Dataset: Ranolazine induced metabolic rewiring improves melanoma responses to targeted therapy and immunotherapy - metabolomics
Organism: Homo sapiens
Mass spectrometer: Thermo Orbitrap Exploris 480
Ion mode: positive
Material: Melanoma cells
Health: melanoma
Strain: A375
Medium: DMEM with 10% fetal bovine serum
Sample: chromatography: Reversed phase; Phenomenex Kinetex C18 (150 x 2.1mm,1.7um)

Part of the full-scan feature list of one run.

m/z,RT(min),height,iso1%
89.507,1.46,2.8e6,-
159.113,1.47,1.6e6,-
89.507,1.51,2.7e6,-
158.003,1.51,1.1e6,-
159.113,1.53,1.6e6,-
158.003,1.54,1.1e6,5
89.507,1.54,2.7e6,-
98.512,1.59,3.0e6,-
89.507,1.59,2.8e6,-
81.521,1.59,1.5e6,-
159.113,1.60,1.5e6,-
89.507,1.62,2.8e6,-
98.512,1.65,2.8e6,-
81.521,1.68,1.2e6,-
80.050,1.69,1.9e6,-
131.118,1.69,1.0e6,-
159.113,1.71,1.5e6,-
98.512,1.72,2.9e6,-
220.118,1.72,2.0e6,9
89.507,1.75,2.8e6,-
239.149,1.76,2.0e6,10
261.131,1.76,1.4e6,10
205.097,1.77,1.9e7,12
188.071,1.77,1.3e7,12
246.170,1.79,1.4e6,14
147.065,1.80,1.7e6,6
563.210,1.80,1.0e7,29
165.076,1.80,9.1e6,7
80.050,1.80,4.5e6,-
271.118,1.80,3.1e6,14
288.144,1.80,3.1e6,14
129.055,1.80,2.1e6,7
183.086,1.80,1.9e6,7
309.074,1.80,1.1e6,13
293.100,1.81,2.2e7,14
403.233,1.81,8.4e6,-
80.050,1.82,4.6e6,-
241.204,1.82,4.0e6,33
215.125,1.82,1.4e6,9
343.212,1.82,1.0e6,-
425.215,1.83,2.2e6,20
110.020,1.84,3.4e6,-
89.507,1.84,2.6e6,-
342.264,1.84,5.6e6,21
80.050,1.86,5.4e6,-
110.020,1.86,3.8e6,-
89.507,1.87,2.6e6,-
111.020,1.87,3.6e6,-
172.133,1.87,2.5e6,10
80.050,1.89,5.9e6,-
111.020,1.89,3.8e6,-
89.507,1.89,2.9e6,-
112.018,1.89,1.5e6,-
273.167,1.89,1.3e6,13
246.243,1.89,2.0e6,15
404.236,1.89,1.9e6,-
202.217,1.90,1.3e6,13
80.050,1.90,6.7e6,-
110.020,1.91,5.4e6,-
565.367,1.91,1.1e6,37
80.050,1.91,7.3e6,-
185.115,1.93,2.7e6,8
163.133,1.93,2.1e6,8
89.507,1.97,3.9e6,-
274.274,1.97,8.5e6,16
455.168,1.97,1.8e6,24
450.212,1.97,1.1e6,29
230.248,1.98,4.6e6,15
113.964,1.98,1.2e6,-
98.512,1.98,3.4e6,-
244.191,1.98,3.0e6,13
288.253,1.98,1.3e6,22
80.050,1.98,1.0e7,-
405.285,1.98,1.4e6,24
427.267,1.99,2.9e6,25
272.258,1.99,2.2e6,18
387.274,1.99,1.5e6,20
80.050,1.99,1.0e7,-
227.551,2.02,2.2e6,-
359.149,2.02,3.6e8,22
376.175,2.02,2.8e8,22
447.180,2.02,1.6e8,31
381.131,2.02,1.4e8,22
734.318,2.02,4.0e7,44
341.138,2.02,3.5e7,22
165.076,2.02,3.0e7,7
739.273,2.02,2.5e7,44
253.107,2.02,2.1e7,14
147.065,2.02,1.4e7,7
761.589,2.02,8.9e6,-
235.097,2.02,8.7e6,13
732.554,2.02,8.4e6,44
744.251,2.02,8.4e6,82
129.055,2.02,8.1e6,8
565.180,2.02,6.6e6,69
703.575,2.02,6.0e6,-
271.118,2.02,5.5e6,12
402.191,2.02,4.8e6,-
267.086,2.02,4.7e6,15
251.091,2.02,4.5e6,13
404.207,2.02,3.9e6,26
388.176,2.02,3.8e6,20
183.086,2.02,2.7e6,11
734.571,2.02,2.5e6,-
81.591,2.02,2.2e6,-
249.076,2.02,1.8e6,15
111.044,2.02,1.8e6,-
406.186,2.02,1.6e6,17
91.055,2.02,1.3e6,-
355.118,2.02,1.3e6,21
810.602,2.02,1.3e6,56
89.788,2.02,1.1e6,-
747.573,2.02,1.1e6,29
438.191,2.02,1.4e7,27
91.054,2.02,8.3e6,5
69.033,2.02,1.3e6,-
202.078,2.02,1.2e6,22
464.207,2.02,1.1e6,-
107.049,2.03,1.3e6,-
82.142,2.03,1.3e6,-
760.585,2.03,1.8e7,-
397.105,2.03,8.3e6,23
786.601,2.03,7.3e6,-
741.279,2.03,2.6e6,27
704.579,2.03,2.3e6,-
762.592,2.03,2.1e6,20
808.585,2.03,1.9e6,56
227.409,2.03,1.6e6,-
707.542,2.03,1.3e6,26
343.296,2.03,1.2e6,28
403.195,2.03,1.0e6,-
147.065,2.04,4.9e6,-
386.109,2.04,3.3e6,58
113.071,2.04,2.3e6,-
295.227,2.04,1.6e6,27
785.589,2.04,1.5e6,-
755.247,2.04,1.3e6,48
735.574,2.04,1.2e6,-
140.082,2.04,1.0e6,-
248.064,2.04,1.9e6,-
331.248,2.05,3.5e6,19
85.076,2.05,3.4e6,-
299.110,2.05,2.8e6,13
277.128,2.05,2.5e6,12
427.267,2.05,2.1e6,21
80.050,2.05,1.3e7,-
405.285,2.05,1.2e6,23
110.020,2.06,9.1e6,-
772.585,2.06,1.3e6,47
758.570,2.06,7.1e6,49
787.604,2.06,3.4e6,-
98.512,2.06,3.3e6,-
784.586,2.06,3.0e6,-
706.538,2.06,2.7e6,-
746.570,2.06,2.4e6,-
782.569,2.06,1.8e6,-
85.076,2.07,2.8e6,-
154.990,2.07,1.8e6,-
89.507,2.07,4.0e6,-
228.269,2.07,3.1e6,14
80.050,2.08,1.6e7,-
496.340,2.08,1.2e6,28
110.020,2.08,9.9e6,-
228.196,2.08,9.7e6,13
89.507,2.09,4.6e6,-
110.522,2.09,1.1e6,-
213.146,2.09,1.1e6,-
387.180,2.10,3.5e6,23
404.207,2.10,1.8e6,23
110.020,2.10,1.2e7,-
163.112,2.10,1.5e6,11
300.290,2.11,3.8e6,21
331.248,2.11,2.9e6,22
89.507,2.12,4.2e6,-
80.050,2.13,1.7e7,-
85.076,2.14,3.1e6,-
80.050,2.14,1.5e7,-
158.154,2.15,4.9e6,10
110.020,2.16,1.0e7,-
110.020,2.18,8.3e6,-
80.050,2.19,1.9e7,-
490.080,2.19,3.4e6,25
83.060,2.21,3.1e6,-
124.087,2.21,2.3e6,6
113.071,2.21,2.3e6,-
89.507,2.23,3.8e6,-
85.076,2.23,2.8e6,-
80.050,2.24,2.1e7,-
80.050,2.25,1.8e7,-
113.071,2.25,3.4e6,7
99.055,2.25,1.8e6,-
140.082,2.25,1.6e6,-
87.092,2.25,1.1e6,-
80.050,2.26,2.2e7,-
110.020,2.26,8.9e6,0
85.076,2.29,4.0e6,4
87.092,2.29,1.5e6,-
128.118,2.29,1.0e6,-
113.071,2.29,3.0e6,-
89.507,2.29,4.7e6,-
